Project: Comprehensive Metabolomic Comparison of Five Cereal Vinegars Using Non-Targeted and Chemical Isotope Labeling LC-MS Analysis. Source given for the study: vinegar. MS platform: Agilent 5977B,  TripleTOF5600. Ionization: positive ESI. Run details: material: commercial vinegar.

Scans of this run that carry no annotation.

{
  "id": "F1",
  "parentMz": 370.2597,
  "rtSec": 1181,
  "mass_to_charge": [55.0576, 69.0729, 282.1161, 295.2093, 334.1497],
  "height": [406, 151, 306, 939, 999]
}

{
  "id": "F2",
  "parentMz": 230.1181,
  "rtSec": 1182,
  "mass_to_charge": [51.0262, 57.0742, 72.0836, 77.0415, 82.0639, 91.0509, 98.0577, 103.0547, 121.0677, 154.0693, 184.0785],
  "height": [28, 117, 164, 102, 35, 221, 230, 39, 999, 240, 105]
}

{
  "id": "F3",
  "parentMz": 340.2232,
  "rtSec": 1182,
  "mass_to_charge": [67.0541, 70.0664, 86.0948, 91.0576, 115.0826, 115.0906, 147.1190, 165.0598, 269.1428],
  "height": [129, 999, 455, 50, 113, 577, 64, 135, 346]
}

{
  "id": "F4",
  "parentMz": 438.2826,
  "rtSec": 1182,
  "mass_to_charge": [198.0959, 226.0752, 378.2559, 378.2694, 420.1490, 420.1881],
  "height": [256, 683, 177, 999, 745, 186]
}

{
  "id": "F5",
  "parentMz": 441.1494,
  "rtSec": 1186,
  "mass_to_charge": [244.0966, 264.0493, 268.1540, 315.1645, 395.1738, 441.1508],
  "height": [393, 204, 617, 223, 999, 937]
}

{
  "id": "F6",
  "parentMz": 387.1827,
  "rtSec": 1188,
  "mass_to_charge": [55.0601, 55.9348, 140.9757, 146.9895, 165.0033, 188.9961, 225.0565, 227.0287, 241.0410, 283.1183, 333.1493, 351.1649, 367.1466, 367.1609, 369.1684, 387.1815],
  "height": [29, 29, 187, 95, 227, 54, 88, 59, 61, 66, 36, 700, 113, 245, 999, 967]
}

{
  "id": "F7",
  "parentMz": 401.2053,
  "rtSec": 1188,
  "mass_to_charge": [189.0471, 189.0591, 225.0480, 253.1504, 256.1264, 302.1341, 348.2768],
  "height": [180, 72, 78, 166, 84, 999, 195]
}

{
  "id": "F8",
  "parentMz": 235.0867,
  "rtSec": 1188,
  "mass_to_charge": [140.0484, 152.0633, 167.0706, 178.0646, 179.0666, 180.0781, 192.0710, 205.0742, 206.0833, 207.0901, 235.0863],
  "height": [23, 37, 18, 76, 56, 28, 38, 374, 864, 221, 999]
}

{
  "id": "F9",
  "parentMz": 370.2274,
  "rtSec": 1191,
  "mass_to_charge": [149.0295, 171.9985, 335.2073, 370.2231],
  "height": [85, 45, 127, 999]
}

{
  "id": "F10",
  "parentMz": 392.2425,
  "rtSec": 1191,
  "mass_to_charge": [71.0862, 121.0280, 149.0231, 150.0245, 150.0979, 167.0284, 168.0385, 261.2111, 270.9844],
  "height": [52, 112, 999, 481, 67, 53, 53, 22, 45]
}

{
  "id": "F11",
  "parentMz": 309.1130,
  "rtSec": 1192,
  "mass_to_charge": [55.0555, 67.0570, 79.0557, 81.0735, 93.0725, 129.0636, 133.1086, 137.0558, 147.0882, 196.1067, 224.1008, 268.0920, 273.1689],
  "height": [82, 121, 33, 33, 107, 126, 85, 130, 135, 104, 166, 999, 183]
}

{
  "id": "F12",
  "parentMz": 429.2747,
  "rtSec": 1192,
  "mass_to_charge": [393.2978],
  "height": [999]
}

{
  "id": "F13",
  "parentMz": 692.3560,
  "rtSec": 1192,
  "mass_to_charge": [70.0664, 360.1934, 361.1928, 687.3026],
  "height": [46, 999, 421, 218]
}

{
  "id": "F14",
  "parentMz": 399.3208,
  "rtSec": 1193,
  "mass_to_charge": [69.0706, 72.0843, 363.3002, 381.3146, 382.2880],
  "height": [24, 72, 163, 999, 83]
}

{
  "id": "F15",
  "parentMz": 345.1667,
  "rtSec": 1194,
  "mass_to_charge": [67.0523, 81.0633, 327.1583, 328.0689, 345.1647],
  "height": [49, 81, 216, 162, 999]
}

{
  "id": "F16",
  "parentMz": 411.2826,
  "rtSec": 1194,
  "mass_to_charge": [235.1304, 235.1488, 365.1576, 375.2340, 393.2670],
  "height": [250, 999, 934, 316, 969]
}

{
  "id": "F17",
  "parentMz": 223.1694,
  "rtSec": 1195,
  "mass_to_charge": [73.0489, 75.0280, 115.0024, 118.9975, 132.9202, 133.0124, 149.0260, 160.9511, 162.9679, 164.9842, 175.9763, 176.9823, 189.0255, 191.0002, 207.0295, 209.0049],
  "height": [60, 42, 44, 64, 54, 93, 35, 130, 175, 179, 90, 24, 79, 999, 954, 36]
}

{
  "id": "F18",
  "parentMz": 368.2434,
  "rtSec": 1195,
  "mass_to_charge": [101.0622, 149.0200, 204.8301, 297.1877, 322.1616, 350.2367],
  "height": [280, 170, 398, 959, 999, 520]
}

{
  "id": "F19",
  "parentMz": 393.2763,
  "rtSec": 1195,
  "mass_to_charge": [70.0677, 95.0833, 128.0650, 131.0843, 136.0744, 143.0841, 149.0225, 150.0229, 151.0277, 155.0861, 169.0929, 171.1195, 197.1327, 227.1799, 243.1713, 271.1608, 328.2258, 357.2456, 375.2580, 375.2923, 393.2775],
  "height": [106, 22, 26, 131, 80, 55, 224, 112, 113, 86, 119, 120, 32, 138, 143, 264, 187, 650, 999, 266, 704]
}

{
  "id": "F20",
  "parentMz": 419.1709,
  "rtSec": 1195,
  "mass_to_charge": [121.0705, 149.0204, 198.1495, 209.1273, 216.1560, 226.1165, 365.2425],
  "height": [251, 999, 268, 55, 224, 57, 145]
}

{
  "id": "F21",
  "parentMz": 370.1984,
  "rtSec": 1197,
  "mass_to_charge": [56.9714, 133.1021, 166.0630, 264.1053, 281.1120, 370.1950],
  "height": [60, 123, 34, 216, 45, 999]
}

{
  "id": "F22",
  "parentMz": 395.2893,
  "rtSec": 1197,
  "mass_to_charge": [93.0711, 131.0803, 145.0720, 145.1034, 217.1634, 337.1944, 377.2754, 395.2943],
  "height": [110, 44, 46, 321, 225, 140, 999, 303]
}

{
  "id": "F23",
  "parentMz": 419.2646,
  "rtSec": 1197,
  "mass_to_charge": [71.0830, 71.0883, 95.0516, 121.0333, 127.1380, 127.1523, 149.0224, 347.1586],
  "height": [197, 99, 57, 193, 264, 132, 999, 436]
}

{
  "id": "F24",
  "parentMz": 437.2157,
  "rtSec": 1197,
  "mass_to_charge": [211.0768, 269.1809, 373.1428, 373.1681, 391.1748, 391.1958, 401.1860, 401.2044, 437.2216],
  "height": [15, 51, 60, 40, 205, 61, 21, 104, 999]
}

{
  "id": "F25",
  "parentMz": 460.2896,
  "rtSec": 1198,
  "mass_to_charge": [58.0749, 101.0601, 239.1487, 244.1214, 256.1832, 302.1488, 312.1715, 318.1302, 415.2254, 415.2542, 460.2951],
  "height": [36, 48, 73, 296, 227, 539, 808, 253, 999, 193, 259]
}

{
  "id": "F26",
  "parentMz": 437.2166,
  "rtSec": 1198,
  "mass_to_charge": [149.0206, 159.1162, 323.1486, 373.1697, 391.1766],
  "height": [247, 255, 91, 98, 999]
}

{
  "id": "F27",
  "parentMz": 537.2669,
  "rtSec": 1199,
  "mass_to_charge": [73.0480, 74.0522, 147.0616, 248.9823, 266.0150, 281.0496, 282.0507, 282.0610, 325.9861, 326.9601, 326.9844, 342.0150, 342.0302, 416.0170, 445.0877, 504.1178],
  "height": [85, 137, 409, 251, 324, 999, 834, 333, 72, 216, 144, 110, 73, 243, 168, 178]
}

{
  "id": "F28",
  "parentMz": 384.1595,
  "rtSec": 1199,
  "mass_to_charge": [70.9569, 72.9416, 168.9929, 179.0204, 221.0605, 241.0501, 253.0407, 257.1871, 267.0688, 279.0629, 279.0773, 297.0774, 297.0989, 315.0864, 348.1442],
  "height": [69, 157, 27, 27, 30, 127, 228, 33, 33, 290, 68, 999, 106, 236, 38]
}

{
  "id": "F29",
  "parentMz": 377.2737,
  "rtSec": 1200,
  "mass_to_charge": [55.0591, 67.0561, 69.0735, 70.0640, 79.0568, 81.0710, 125.0983, 133.0961, 135.1140, 187.1167, 194.1275, 196.0820, 221.1634, 277.2180],
  "height": [72, 160, 81, 41, 260, 131, 109, 84, 226, 999, 271, 68, 217, 162]
}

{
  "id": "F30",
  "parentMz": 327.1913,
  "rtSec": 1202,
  "mass_to_charge": [67.0535, 70.0657, 72.0832, 80.9694, 85.0730, 98.9845, 116.0732, 152.0613, 153.0648, 184.1360, 185.1025, 215.0247, 226.0860, 228.0872, 228.1117, 235.0981, 273.1890],
  "height": [67, 665, 522, 37, 151, 999, 861, 581, 355, 56, 167, 120, 246, 186, 62, 63, 135]
}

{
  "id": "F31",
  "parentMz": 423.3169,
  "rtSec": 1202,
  "mass_to_charge": [201.0567, 387.1704, 423.3148],
  "height": [34, 72, 999]
}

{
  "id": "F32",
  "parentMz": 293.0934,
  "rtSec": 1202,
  "mass_to_charge": [91.0556, 119.0874, 121.0261, 149.0166, 165.0717, 165.1288, 171.1122, 191.0694, 192.0812, 201.0007, 201.0357, 203.0577, 205.0770, 217.0796, 218.0802, 219.0791, 219.0960, 220.0703, 229.0708, 247.0828, 275.0753, 275.0957],
  "height": [95, 24, 85, 40, 28, 28, 58, 426, 76, 62, 47, 94, 150, 97, 89, 41, 308, 65, 33, 999, 119, 37]
}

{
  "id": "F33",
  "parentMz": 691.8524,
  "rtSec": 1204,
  "mass_to_charge": [70.0694, 263.1342, 263.1501, 360.1604, 360.1943, 686.2834],
  "height": [42, 428, 82, 95, 999, 264]
}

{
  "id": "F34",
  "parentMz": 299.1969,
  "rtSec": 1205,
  "mass_to_charge": [55.0622, 73.0477, 81.0734, 84.0457, 98.0635, 159.0851, 209.0211, 250.9779, 267.0180, 281.0564, 281.1273, 283.0475],
  "height": [69, 80, 115, 64, 23, 235, 101, 148, 114, 78, 195, 999]
}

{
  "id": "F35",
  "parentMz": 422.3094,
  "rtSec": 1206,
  "mass_to_charge": [55.0555, 67.0566, 79.0594, 81.0684, 97.1031, 99.0815, 105.0687, 123.1142, 149.0165, 149.0269, 155.1037, 171.1032, 173.1154, 177.1344, 269.1694, 277.2126, 295.2180],
  "height": [32, 158, 114, 39, 127, 171, 132, 190, 52, 52, 267, 477, 395, 114, 211, 999, 295]
}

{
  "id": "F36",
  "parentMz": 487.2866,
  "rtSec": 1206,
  "mass_to_charge": [487.1904, 487.2222, 487.2563, 487.2920],
  "height": [210, 53, 421, 999]
}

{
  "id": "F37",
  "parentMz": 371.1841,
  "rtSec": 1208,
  "mass_to_charge": [73.0486, 101.0580, 111.0472, 129.0532, 133.0118, 147.0642, 149.0437, 178.9659, 190.9986, 205.0129, 207.0307, 222.9364, 248.9905, 250.9673, 252.9456, 265.0189, 266.9989, 268.9797, 281.0512, 285.0093, 339.0360, 355.0721],
  "height": [269, 24, 33, 52, 34, 41, 23, 47, 51, 27, 69, 59, 146, 398, 22, 86, 999, 69, 161, 23, 61, 400]
}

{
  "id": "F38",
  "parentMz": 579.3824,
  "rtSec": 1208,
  "mass_to_charge": [70.0666, 148.0733, 174.0758, 301.1378, 301.1538, 421.1696, 495.3570, 579.3846],
  "height": [17, 147, 17, 256, 68, 81, 146, 999]
}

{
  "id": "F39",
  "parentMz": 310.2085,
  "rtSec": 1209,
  "mass_to_charge": [84.9590, 91.0495, 120.0896, 132.0831, 149.0259, 169.0759, 274.1855],
  "height": [47, 147, 56, 118, 125, 999, 657]
}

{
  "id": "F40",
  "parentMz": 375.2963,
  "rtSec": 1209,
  "mass_to_charge": [75.0417, 79.0581, 95.0502, 107.0890, 109.0638, 109.0984, 121.1001, 217.1405, 250.9783, 268.9921, 270.0069, 270.9933, 337.2033],
  "height": [946, 648, 946, 126, 380, 507, 401, 715, 192, 398, 798, 999, 223]
}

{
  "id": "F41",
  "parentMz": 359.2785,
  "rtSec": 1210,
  "mass_to_charge": [95.0887, 156.0814, 169.0730, 268.1028, 344.1407],
  "height": [79, 707, 999, 397, 750]
}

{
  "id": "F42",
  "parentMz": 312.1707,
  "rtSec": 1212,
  "mass_to_charge": [67.0575, 72.0854, 112.0830, 117.0746, 118.0669, 129.0692, 130.0722, 143.0735, 144.0798, 154.0662, 156.0675, 156.0816, 169.0829, 171.0937, 182.0587, 183.0909, 199.0844],
  "height": [208, 108, 90, 46, 92, 96, 434, 531, 813, 919, 106, 106, 165, 387, 999, 115, 448]
}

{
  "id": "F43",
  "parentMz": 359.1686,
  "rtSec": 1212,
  "mass_to_charge": [81.0722, 86.0985, 95.0943, 111.0774, 111.0837, 151.1136, 156.0741, 157.0864, 169.0767, 257.0831, 305.2593, 313.1384, 313.1953, 342.1154, 344.1333, 359.1703],
  "height": [99, 34, 36, 116, 39, 140, 138, 92, 999, 177, 385, 195, 260, 272, 726, 432]
}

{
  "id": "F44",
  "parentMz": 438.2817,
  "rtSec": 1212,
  "mass_to_charge": [145.0661, 176.0673, 375.2204, 378.2473, 378.2706, 391.8732, 392.1847, 438.2793],
  "height": [83, 91, 33, 33, 167, 136, 102, 999]
}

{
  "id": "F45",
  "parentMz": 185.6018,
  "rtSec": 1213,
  "mass_to_charge": [55.9364, 55.9600, 56.9445, 56.9662, 57.9353, 67.0557, 69.0711, 70.0633, 71.9510, 77.0375, 81.0690, 84.9636, 97.9622, 98.9603, 104.9989, 110.9740, 121.0022, 129.0635, 159.0095, 161.0349, 167.0319, 167.0446],
  "height": [139, 162, 420, 999, 448, 203, 463, 207, 630, 190, 111, 571, 245, 308, 285, 587, 204, 211, 156, 236, 80, 80]
}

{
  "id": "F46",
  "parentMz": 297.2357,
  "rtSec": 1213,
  "mass_to_charge": [70.0675, 73.0475, 84.0865, 84.9636, 93.0671, 140.9146, 149.9058, 156.1328, 160.9544, 162.9820, 176.9859, 191.0005, 192.9748, 202.9981, 203.0122, 205.0188, 207.0310, 248.9877, 265.0180, 265.0384, 279.2186, 281.0490],
  "height": [64, 93, 40, 20, 63, 26, 27, 75, 83, 42, 108, 337, 106, 31, 62, 125, 367, 724, 397, 53, 36, 999]
}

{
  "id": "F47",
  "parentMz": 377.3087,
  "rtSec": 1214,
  "mass_to_charge": [91.0642, 93.0690, 105.0736, 137.1019, 143.0857, 147.1154, 150.1340, 296.2286, 359.2151],
  "height": [598, 403, 428, 244, 999, 253, 512, 359, 791]
}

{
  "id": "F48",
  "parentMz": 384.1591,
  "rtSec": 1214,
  "mass_to_charge": [55.9422, 131.0842, 179.0100, 197.1366, 241.0598, 267.0721, 279.0743, 286.0611, 286.0897, 297.0746, 303.1904, 315.0753, 321.1996],
  "height": [68, 52, 61, 32, 106, 75, 267, 155, 193, 999, 80, 162, 164]
}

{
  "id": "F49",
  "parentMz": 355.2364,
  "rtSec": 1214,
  "mass_to_charge": [77.0420, 119.0833, 166.0746, 250.9641, 266.9874, 266.9995, 337.1863, 355.2317],
  "height": [67, 28, 131, 281, 228, 290, 93, 999]
}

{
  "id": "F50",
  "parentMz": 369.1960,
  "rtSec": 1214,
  "mass_to_charge": [56.9702, 82.9784, 96.9938, 110.9739, 147.0118, 181.0492, 195.0643, 211.0674, 221.0762, 221.0921, 223.0644, 223.1017, 237.0761, 238.9989, 251.0942, 281.0960, 281.1100, 333.1730, 333.2034, 351.1819, 351.2169, 369.1948],
  "height": [21, 17, 19, 25, 29, 38, 66, 69, 21, 28, 21, 175, 54, 36, 384, 146, 44, 509, 26, 128, 35, 999]
}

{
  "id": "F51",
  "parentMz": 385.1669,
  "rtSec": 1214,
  "mass_to_charge": [126.9851, 138.9822, 150.9808, 165.0308, 180.9884, 209.0226, 211.0375, 223.0390, 227.0372, 237.0594, 239.0636, 239.0797, 249.0476, 265.0612, 267.0691, 280.0728, 297.0869, 298.0753, 349.1467, 367.1272, 367.1499, 385.1638],
  "height": [70, 63, 203, 92, 60, 71, 233, 146, 134, 75, 103, 69, 63, 160, 999, 60, 69, 146, 366, 102, 222, 175]
}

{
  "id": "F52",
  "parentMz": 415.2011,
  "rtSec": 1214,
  "mass_to_charge": [195.0685, 205.0956, 207.0656, 211.0642, 219.0625, 221.0915, 223.0990, 237.0760, 251.0941, 263.0992, 269.1045, 281.0995, 315.1646, 333.1720, 333.2047, 351.1768, 351.1958, 369.1914],
  "height": [82, 26, 24, 26, 20, 30, 87, 35, 345, 33, 30, 40, 68, 432, 23, 78, 43, 999]
}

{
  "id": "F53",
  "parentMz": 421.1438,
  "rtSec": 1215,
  "mass_to_charge": [90.0581, 211.0386, 223.0402, 239.0743, 251.0799, 267.0632, 341.0873, 349.1287, 349.1510, 367.1285, 375.2199, 385.1646],
  "height": [92, 156, 129, 200, 136, 999, 159, 161, 302, 124, 208, 42]
}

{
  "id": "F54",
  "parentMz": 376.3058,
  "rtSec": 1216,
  "mass_to_charge": [69.0376, 91.0521, 124.1159, 133.1019, 147.1200, 165.0813, 213.0835, 216.1900, 235.1377, 259.2036, 270.1111, 277.2054, 295.2394],
  "height": [145, 166, 194, 134, 212, 299, 170, 85, 178, 421, 191, 581, 999]
}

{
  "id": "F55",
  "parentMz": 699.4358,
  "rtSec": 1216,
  "mass_to_charge": [223.1036, 251.0964, 333.1724, 351.1837, 369.1937, 387.2141, 681.4180, 699.4324],
  "height": [34, 106, 153, 72, 979, 25, 21, 999]
}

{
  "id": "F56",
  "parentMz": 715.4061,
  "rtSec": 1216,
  "mass_to_charge": [189.0300, 211.0393, 223.0402, 239.0793, 249.0557, 266.0587, 267.0669, 268.0712, 349.1449, 349.1622, 367.1536, 367.1715, 368.1500, 384.1653, 385.1707, 478.2065, 479.1698, 560.2878, 561.2838, 597.3118, 697.3791, 715.4067],
  "height": [29, 43, 26, 57, 39, 34, 999, 34, 85, 62, 101, 67, 27, 41, 567, 38, 54, 33, 62, 64, 28, 611]
}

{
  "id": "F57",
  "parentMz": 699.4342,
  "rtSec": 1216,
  "mass_to_charge": [211.0673, 223.1005, 251.0965, 333.1716, 351.1827, 368.0282, 369.1975, 699.4304],
  "height": [21, 26, 161, 163, 68, 28, 963, 999]
}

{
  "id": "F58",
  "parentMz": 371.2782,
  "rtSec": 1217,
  "mass_to_charge": [73.0476, 101.0598, 129.0520, 133.0149, 149.0469, 178.9622, 179.0022, 192.9747, 205.0141, 206.9972, 207.0276, 222.9286, 222.9428, 248.9879, 250.9692, 265.0185, 266.9980, 268.9727, 281.0492, 339.0338, 355.0676, 355.0863],
  "height": [313, 46, 101, 54, 45, 56, 54, 28, 77, 39, 34, 25, 45, 167, 530, 189, 999, 42, 266, 56, 334, 47]
}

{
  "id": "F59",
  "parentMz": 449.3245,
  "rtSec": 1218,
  "mass_to_charge": [118.0848, 133.1027, 137.0472, 175.0833, 306.1424, 306.1559],
  "height": [372, 395, 134, 302, 999, 400]
}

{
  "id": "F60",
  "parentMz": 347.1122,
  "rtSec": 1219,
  "mass_to_charge": [79.0580, 96.0883, 105.0686, 131.0869, 132.0936, 145.0982, 155.1110, 156.0973, 181.0462, 193.0493, 219.1039, 293.2050, 329.1830],
  "height": [117, 172, 45, 128, 50, 106, 219, 110, 999, 122, 130, 75, 159]
}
